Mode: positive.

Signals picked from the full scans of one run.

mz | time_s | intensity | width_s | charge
142.964 | 6 | 1.0e1 | 5 | -
130.966 | 9 | 4.3e1 | 14 | -
118.940 | 9 | 1.2e1 | 3 | -
128.955 | 11 | 4.0e1 | 6 | -
118.944 | 12 | 1.7e1 | 15 | -
135.949 | 16 | 1.7e1 | 6 | -
107.954 | 16 | 1.5e1 | 3 | -
142.963 | 16 | 1.1e1 | 11 | -
182.962 | 16 | 1.1e1 | 3 | -
145.935 | 17 | 2.9e1 | 3 | -
128.952 | 17 | 3.9e1 | 5 | -
143.959 | 18 | 2.3e1 | 7 | -
130.968 | 19 | 4.9e1 | 9 | -
128.954 | 20 | 3.5e1 | 10 | -
113.966 | 22 | 4.9e1 | 22 | -
135.943 | 22 | 1.6e1 | 5 | -
117.936 | 23 | 2.7e1 | 21 | -
158.963 | 23 | 7.1e1 | 17 | -
145.931 | 23 | 2.3e1 | 4 | -
118.941 | 25 | 1.4e1 | 5 | -
130.966 | 26 | 3.8e1 | 17 | -
114.970 | 27 | 1.1e1 | 3 | -
117.937 | 28 | 3.6e1 | 9 | -
128.952 | 32 | 3.4e1 | 12 | -
107.953 | 34 | 1.4e1 | 8 | -
118.944 | 35 | 1.8e1 | 12 | -
163.943 | 37 | 9.9e0 | 5 | -
139.964 | 39 | 1.1e1 | 6 | -
158.964 | 40 | 6.7e1 | 4 | -
186.956 | 40 | 2.3e1 | 10 | -
202.973 | 42 | 6.0e1 | 4 | -
215.917 | 42 | 5.3e1 | 3 | -
116.987 | 42 | 3.1e1 | 2 | -
105.004 | 42 | 2.8e1 | 3 | -
149.952 | 42 | 2.4e1 | 4 | -
272.948 | 42 | 2.2e1 | 4 | -
123.044 | 42 | 2.0e1 | 4 | -
157.035 | 42 | 1.7e1 | 4 | -
399.827 | 42 | 1.4e1 | 3 | -
358.844 | 42 | 1.2e1 | 4 | -
110.267 | 42 | 1.1e1 | 3 | -
244.873 | 43 | 6.4e1 | 4 | -
117.950 | 43 | 4.6e1 | 4 | -
100.026 | 43 | 4.1e1 | 4 | -
383.936 | 43 | 3.9e1 | 4 | -
642.870 | 43 | 3.2e1 | 3 | -
129.044 | 43 | 3.0e1 | 4 | -
483.848 | 43 | 1.6e1 | 4 | -
643.859 | 43 | 2.8e1 | 4 | -
296.940 | 43 | 2.8e1 | 3 | -
300.903 | 43 | 2.6e1 | 4 | -
1368.367 | 46 | 6.8e1 | 3 | -
762.664 | 46 | 4.5e1 | 2 | -
1157.460 | 46 | 4.5e1 | 3 | -
1326.391 | 46 | 3.5e1 | 3 | -
1182.477 | 46 | 3.4e1 | 3 | -
998.542 | 47 | 6.8e1 | 3 | -
510.788 | 47 | 6.8e1 | 3 | -
1282.408 | 47 | 6.6e1 | 2 | 1
1006.518 | 47 | 5.8e1 | 3 | 1
1286.418 | 47 | 5.6e1 | 2 | -
950.561 | 47 | 5.5e1 | 3 | -
1341.382 | 47 | 3.3e1 | 3 | 1
1081.491 | 47 | 6.9e1 | 3 | -
868.570 | 47 | 6.6e1 | 2 | -
1167.451 | 47 | 5.5e1 | 3 | -
1382.336 | 47 | 5.4e1 | 3 | -
1004.525 | 47 | 4.8e1 | 3 | -
866.597 | 47 | 4.5e1 | 3 | -
1620.270 | 47 | 4.3e1 | 3 | -
1088.479 | 47 | 3.9e1 | 2 | -
1243.444 | 47 | 3.2e1 | 3 | -
1276.401 | 47 | 2.7e1 | 3 | -
210.886 | 48 | 6.3e1 | 2 | -
1034.518 | 48 | 6.1e1 | 3 | -
1285.415 | 48 | 3.8e1 | 3 | -
1076.476 | 48 | 3.0e1 | 4 | -
872.587 | 48 | 3.0e1 | 2 | -
1104.472 | 48 | 2.3e1 | 3 | -
133.062 | 49 | 7.1e1 | 3 | -
304.156 | 49 | 5.0e1 | 2 | -
134.046 | 50 | 6.2e1 | 3 | -
336.949 | 50 | 4.8e1 | 4 | -
298.991 | 50 | 4.7e1 | 4 | -
448.759 | 50 | 3.7e1 | 4 | -
305.136 | 50 | 6.9e1 | 3 | -
120.066 | 51 | 5.0e1 | 3 | -
131.055 | 51 | 4.4e1 | 4 | -
203.054 | 53 | 3.7e1 | 3 | -
130.969 | 53 | 1.2e1 | 3 | -
166.917 | 53 | 1.0e1 | 3 | -
212.844 | 54 | 5.5e1 | 4 | -
161.092 | 56 | 5.4e1 | 4 | -
111.044 | 56 | 3.9e1 | 2 | -
115.038 | 56 | 5.0e1 | 5 | -
441.102 | 56 | 4.9e1 | 4 | -
204.086 | 56 | 3.5e1 | 4 | -
883.255 | 57 | 6.7e1 | 3 | 2
725.208 | 57 | 5.7e1 | 4 | -
360.155 | 57 | 5.6e1 | 4 | -
1080.262 | 57 | 5.2e1 | 3 | -
115.041 | 57 | 3.8e1 | 6 | -
189.039 | 57 | 2.9e1 | 6 | -
414.044 | 57 | 6.2e1 | 2 | -
476.162 | 57 | 6.0e1 | 3 | -
837.127 | 57 | 5.7e1 | 4 | -
370.080 | 57 | 3.8e1 | 3 | -
577.098 | 57 | 3.4e1 | 3 | -
541.640 | 57 | 3.0e1 | 3 | -
134.045 | 57 | 2.5e1 | 6 | -
559.084 | 57 | 2.5e1 | 3 | -
839.125 | 57 | 2.2e1 | 5 | -
133.059 | 58 | 2.1e1 | 6 | -
275.989 | 58 | 6.8e1 | 9 | -
776.109 | 58 | 4.7e1 | 5 | -
775.134 | 58 | 4.0e1 | 5 | -
836.135 | 58 | 3.7e1 | 4 | -
1216.210 | 58 | 1.6e1 | 3 | -
859.122 | 59 | 5.1e1 | 3 | -
531.062 | 59 | 3.8e1 | 4 | -
1201.259 | 59 | 2.1e1 | 4 | -
264.019 | 59 | 2.8e1 | 8 | -
433.019 | 59 | 2.2e1 | 5 | -
497.010 | 59 | 1.6e1 | 5 | -
106.050 | 59 | 1.4e1 | 6 | -
455.008 | 60 | 1.8e1 | 4 | -
105.111 | 60 | 1.1e1 | 4 | -
555.061 | 60 | 9.6e0 | 3 | -
495.017 | 60 | 4.1e1 | 9 | -
174.891 | 60 | 1.2e1 | 5 | -
460.211 | 61 | 5.3e1 | 5 | -
486.041 | 61 | 1.8e1 | 4 | -
362.996 | 61 | 1.6e1 | 4 | -
349.995 | 61 | 1.1e1 | 5 | -
460.200 | 61 | 4.6e1 | 4 | -
494.015 | 61 | 2.2e1 | 6 | -
321.967 | 61 | 2.0e1 | 4 | -
102.053 | 61 | 1.3e1 | 5 | -
306.005 | 62 | 2.6e1 | 2 | -
128.952 | 63 | 2.2e1 | 8 | -
177.955 | 63 | 1.3e1 | 3 | -
205.952 | 64 | 3.1e1 | 12 | -
219.024 | 65 | 1.3e1 | 3 | -
185.010 | 66 | 6.2e1 | 4 | -
321.960 | 66 | 3.6e1 | 6 | -
286.922 | 66 | 1.9e1 | 5 | -
157.012 | 66 | 2.9e1 | 5 | -
115.039 | 66 | 2.1e1 | 10 | -
543.130 | 66 | 1.9e1 | 5 | -
348.069 | 66 | 1.6e1 | 6 | -
334.970 | 66 | 1.6e1 | 4 | -
129.020 | 66 | 1.3e1 | 6 | -
159.950 | 66 | 1.1e1 | 4 | -
141.961 | 67 | 2.0e1 | 2 | -
322.972 | 67 | 4.7e1 | 3 | -
130.048 | 68 | 2.7e1 | 5 | -
382.084 | 69 | 3.4e1 | 5 | -
185.010 | 70 | 4.2e1 | 4 | -
276.120 | 70 | 4.1e1 | 3 | -
141.958 | 71 | 4.0e1 | 3 | -
148.063 | 71 | 3.1e1 | 6 | -
325.041 | 71 | 3.0e1 | 5 | -
113.968 | 71 | 2.5e1 | 18 | -
134.046 | 73 | 1.0e1 | 3 | -
158.963 | 74 | 4.3e1 | 13 | -
114.976 | 74 | 1.3e1 | 4 | -
128.953 | 74 | 3.3e1 | 36 | -
130.051 | 76 | 2.4e1 | 10 | -
174.074 | 76 | 1.1e1 | 4 | -
152.056 | 76 | 4.1e1 | 5 | -
383.083 | 76 | 1.7e1 | 5 | -
101.023 | 77 | 1.3e1 | 5 | -
263.016 | 77 | 3.7e1 | 4 | -
129.024 | 77 | 1.0e1 | 4 | -
396.031 | 78 | 2.3e1 | 5 | -
148.060 | 78 | 2.1e1 | 9 | -
278.034 | 78 | 1.4e1 | 4 | -
277.035 | 79 | 6.4e1 | 3 | -
136.064 | 79 | 3.0e1 | 4 | -
157.009 | 79 | 1.4e1 | 5 | -
161.095 | 79 | 4.8e1 | 3 | -
161.092 | 80 | 5.4e1 | 5 | -
124.036 | 80 | 1.6e1 | 4 | -
189.039 | 80 | 1.5e1 | 3 | -
130.970 | 81 | 2.2e1 | 6 | -
338.096 | 81 | 1.0e1 | 4 | -
113.963 | 81 | 2.7e1 | 5 | -
263.020 | 83 | 2.6e1 | 4 | -
166.998 | 83 | 1.5e1 | 3 | -
141.961 | 83 | 5.5e1 | 18 | -
169.015 | 83 | 3.2e1 | 4 | -
348.077 | 83 | 2.9e1 | 10 | -
143.958 | 83 | 1.7e1 | 5 | -
143.030 | 84 | 2.3e1 | 7 | -
277.026 | 84 | 2.2e1 | 5 | -
222.063 | 84 | 1.4e1 | 4 | -
227.020 | 85 | 1.0e1 | 2 | -
104.053 | 86 | 3.2e1 | 4 | -
277.038 | 86 | 2.1e1 | 4 | -
113.966 | 86 | 2.5e1 | 9 | -
158.962 | 87 | 3.9e1 | 4 | -
102.053 | 87 | 1.3e1 | 3 | -
185.008 | 88 | 7.0e1 | 4 | -
227.015 | 89 | 4.8e1 | 5 | -
113.025 | 89 | 6.7e1 | 3 | -
125.024 | 89 | 5.5e1 | 3 | -
141.017 | 89 | 4.9e1 | 3 | -
143.036 | 89 | 4.8e1 | 4 | -
462.980 | 89 | 3.7e1 | 3 | -
673.182 | 90 | 3.7e1 | 2 | 1
111.008 | 90 | 5.2e1 | 2 | -
322.086 | 90 | 4.4e1 | 5 | -
147.029 | 90 | 3.4e1 | 3 | -
215.014 | 90 | 2.7e1 | 3 | -
322.593 | 90 | 2.0e1 | 7 | -
116.067 | 90 | 1.2e1 | 4 | -
157.015 | 91 | 5.1e1 | 5 | -
229.154 | 91 | 2.9e1 | 6 | -
263.955 | 91 | 2.8e1 | 3 | -
201.959 | 91 | 3.3e1 | 4 | -
175.023 | 91 | 2.8e1 | 4 | -
277.033 | 92 | 1.2e1 | 5 | -
158.963 | 92 | 4.2e1 | 2 | -
128.957 | 92 | 2.3e1 | 6 | -
287.982 | 92 | 2.1e1 | 5 | -
130.966 | 93 | 3.2e1 | 12 | -
143.963 | 93 | 1.9e1 | 5 | -
381.071 | 94 | 1.6e1 | 3 | -
116.071 | 94 | 1.1e1 | 5 | -
141.958 | 95 | 5.0e1 | 4 | -
130.049 | 97 | 4.2e1 | 5 | -
211.969 | 97 | 1.7e1 | 4 | -
113.966 | 98 | 2.6e1 | 7 | -
104.109 | 98 | 1.3e1 | 6 | -
170.077 | 98 | 1.3e1 | 5 | -
211.963 | 98 | 1.2e1 | 5 | -
322.082 | 98 | 1.8e1 | 6 | -
117.941 | 99 | 1.5e1 | 4 | -
158.963 | 101 | 5.1e1 | 13 | -
143.961 | 101 | 1.8e1 | 4 | -
127.037 | 101 | 1.1e1 | 2 | -
514.124 | 102 | 1.2e1 | 3 | -
113.963 | 102 | 3.5e1 | 8 | -
186.958 | 103 | 1.6e1 | 7 | -
141.960 | 104 | 6.7e1 | 18 | -
117.937 | 104 | 1.9e1 | 5 | -
145.934 | 106 | 1.7e1 | 4 | -
128.955 | 108 | 3.6e1 | 5 | -
117.934 | 108 | 1.5e1 | 5 | -
135.943 | 109 | 1.4e1 | 5 | -
130.050 | 109 | 4.0e1 | 5 | -
643.166 | 110 | 3.4e1 | 4 | -
635.201 | 110 | 1.3e1 | 2 | -
330.063 | 111 | 5.7e1 | 4 | -
145.929 | 111 | 1.3e1 | 2 | -
102.129 | 111 | 1.1e1 | 2 | -
343.999 | 111 | 2.0e1 | 2 | -
316.005 | 112 | 1.0e1 | 2 | -
205.122 | 113 | 2.1e1 | 4 | -
484.120 | 113 | 2.8e1 | 4 | -
119.050 | 114 | 4.1e1 | 4 | -
217.947 | 114 | 3.3e1 | 4 | -
241.159 | 114 | 2.3e1 | 8 | -
290.980 | 114 | 3.4e1 | 3 | -
130.047 | 114 | 1.7e1 | 4 | -
189.957 | 115 | 5.0e1 | 4 | -
113.965 | 115 | 3.7e1 | 8 | -
145.973 | 115 | 1.0e1 | 3 | -
189.124 | 116 | 2.3e1 | 2 | -
142.053 | 116 | 1.9e1 | 3 | -
169.016 | 116 | 1.1e1 | 7 | -
169.011 | 117 | 2.6e1 | 3 | -
114.075 | 117 | 1.1e1 | 6 | -
112.961 | 117 | 1.4e1 | 3 | -
133.104 | 118 | 4.9e1 | 2 | -
349.070 | 118 | 2.7e1 | 3 | -
121.064 | 119 | 2.4e1 | 3 | -
114.971 | 121 | 1.2e1 | 4 | -
117.933 | 121 | 1.1e1 | 4 | -
113.966 | 122 | 4.9e1 | 8 | -
233.146 | 122 | 3.6e1 | 4 | -
284.099 | 123 | 4.1e1 | 2 | -
152.056 | 124 | 6.2e1 | 3 | -
111.022 | 125 | 1.1e1 | 7 | -
143.958 | 126 | 1.4e1 | 5 | -
128.952 | 126 | 4.6e1 | 9 | -
145.934 | 126 | 1.5e1 | 8 | -
186.958 | 127 | 2.8e1 | 9 | -
346.109 | 127 | 6.2e1 | 4 | -
117.940 | 128 | 1.2e1 | 6 | -
171.028 | 128 | 1.5e1 | 3 | -
130.968 | 130 | 4.5e1 | 32 | -
422.114 | 130 | 2.3e1 | 3 | -
241.155 | 130 | 1.1e1 | 5 | -
229.155 | 130 | 6.1e1 | 4 | -
130.965 | 130 | 4.2e1 | 9 | -
114.971 | 130 | 1.7e1 | 12 | -
268.101 | 130 | 1.4e1 | 3 | -
261.144 | 131 | 3.8e1 | 3 | -
143.961 | 132 | 1.1e1 | 6 | -
568.142 | 133 | 2.5e1 | 3 | -
112.961 | 134 | 1.0e1 | 5 | -
114.069 | 135 | 1.3e1 | 5 | -
111.018 | 140 | 1.5e1 | 15 | -
130.968 | 142 | 5.3e1 | 25 | -
186.960 | 142 | 3.1e1 | 7 | -
179.054 | 143 | 1.6e1 | 3 | -
145.935 | 143 | 1.6e1 | 5 | -
271.070 | 143 | 1.1e1 | 4 | -
459.201 | 146 | 1.0e1 | 3 | -
128.953 | 146 | 5.3e1 | 17 | -
111.017 | 149 | 1.4e1 | 5 | -
114.972 | 149 | 1.2e1 | 6 | -
158.009 | 149 | 1.0e1 | 6 | -
143.963 | 150 | 1.2e1 | 7 | -
145.930 | 153 | 1.3e1 | 3 | -
131.052 | 154 | 6.3e1 | 3 | -
112.961 | 155 | 2.0e1 | 7 | -
435.166 | 155 | 1.3e1 | 3 | -
186.956 | 156 | 4.1e1 | 3 | -
137.061 | 156 | 2.2e1 | 5 | -
434.161 | 157 | 4.9e1 | 6 | -
111.020 | 157 | 1.9e1 | 10 | -
368.098 | 158 | 4.4e1 | 3 | -
143.956 | 159 | 1.0e1 | 4 | -
384.118 | 159 | 5.7e1 | 3 | -
141.958 | 161 | 3.5e1 | 6 | -
186.958 | 162 | 2.6e1 | 6 | -
114.976 | 162 | 1.2e1 | 5 | -
221.128 | 163 | 1.6e1 | 4 | -
113.965 | 164 | 6.0e1 | 81 | -
128.953 | 165 | 4.9e1 | 59 | -
246.143 | 166 | 1.4e1 | 2 | -
158.083 | 166 | 1.1e1 | 4 | -
141.962 | 167 | 4.6e1 | 13 | -
404.152 | 167 | 2.6e1 | 4 | -
114.970 | 167 | 1.1e1 | 5 | -
115.965 | 168 | 1.5e1 | 8 | -
111.019 | 170 | 1.8e1 | 7 | -
159.967 | 170 | 1.2e1 | 7 | -
203.140 | 171 | 5.4e1 | 2 | -
111.986 | 171 | 1.3e1 | 8 | -
145.929 | 172 | 1.6e1 | 11 | -
132.101 | 172 | 1.4e1 | 2 | -
117.937 | 172 | 1.2e1 | 3 | -
189.124 | 173 | 1.8e1 | 2 | -
231.168 | 175 | 2.1e1 | 4 | -
141.959 | 175 | 5.2e1 | 10 | -
475.183 | 176 | 5.0e1 | 3 | -
111.020 | 177 | 2.8e1 | 23 | -
115.962 | 178 | 1.3e1 | 4 | -
117.941 | 179 | 9.9e0 | 4 | -
186.956 | 180 | 2.7e1 | 10 | -
114.969 | 182 | 1.1e1 | 5 | -
298.095 | 183 | 2.5e1 | 3 | -
145.932 | 183 | 1.9e1 | 8 | -
229.157 | 186 | 2.9e1 | 5 | -
117.936 | 186 | 1.2e1 | 4 | -
115.966 | 187 | 1.6e1 | 6 | -
158.003 | 187 | 1.5e1 | 12 | -
141.958 | 188 | 4.4e1 | 12 | -
157.084 | 189 | 2.9e1 | 4 | -
102.091 | 189 | 1.2e1 | 5 | -
111.982 | 189 | 1.6e1 | 5 | -
159.964 | 191 | 1.0e1 | 6 | -
192.067 | 192 | 3.1e1 | 2 | -
189.071 | 193 | 5.9e1 | 4 | -
182.961 | 194 | 1.1e1 | 3 | -
307.175 | 194 | 4.7e1 | 2 | -
353.085 | 194 | 2.6e1 | 4 | -
155.005 | 196 | 1.0e1 | 6 | -
171.993 | 198 | 1.0e1 | 3 | -
186.959 | 198 | 3.3e1 | 6 | -
359.230 | 199 | 3.7e1 | 2 | 1
112.019 | 201 | 1.5e1 | 3 | -
283.168 | 201 | 1.1e1 | 3 | -
117.935 | 201 | 1.2e1 | 6 | -
112.955 | 203 | 1.2e1 | 4 | -
154.991 | 203 | 1.1e1 | 5 | -
110.019 | 203 | 1.1e1 | 13 | -
114.080 | 204 | 1.0e1 | 6 | -
111.985 | 204 | 1.5e1 | 3 | -
158.004 | 204 | 1.0e1 | 7 | -
111.021 | 205 | 3.0e1 | 3 | -
130.969 | 206 | 4.9e1 | 10 | -
128.950 | 207 | 4.7e1 | 7 | -
186.952 | 207 | 2.0e1 | 3 | -
100.507 | 208 | 1.1e1 | 11 | -
110.020 | 210 | 1.3e1 | 4 | -
169.975 | 210 | 1.2e1 | 5 | -
186.957 | 210 | 3.7e1 | 20 | -
111.018 | 210 | 2.8e1 | 8 | -
117.096 | 214 | 1.2e1 | 3 | -
127.078 | 214 | 1.4e1 | 3 | -
145.934 | 215 | 2.0e1 | 5 | -
112.964 | 215 | 1.6e1 | 4 | -
112.956 | 215 | 1.4e1 | 6 | -
579.127 | 218 | 2.0e1 | 4 | -
130.157 | 218 | 1.7e1 | 5 | -
436.175 | 219 | 4.2e1 | 9 | -
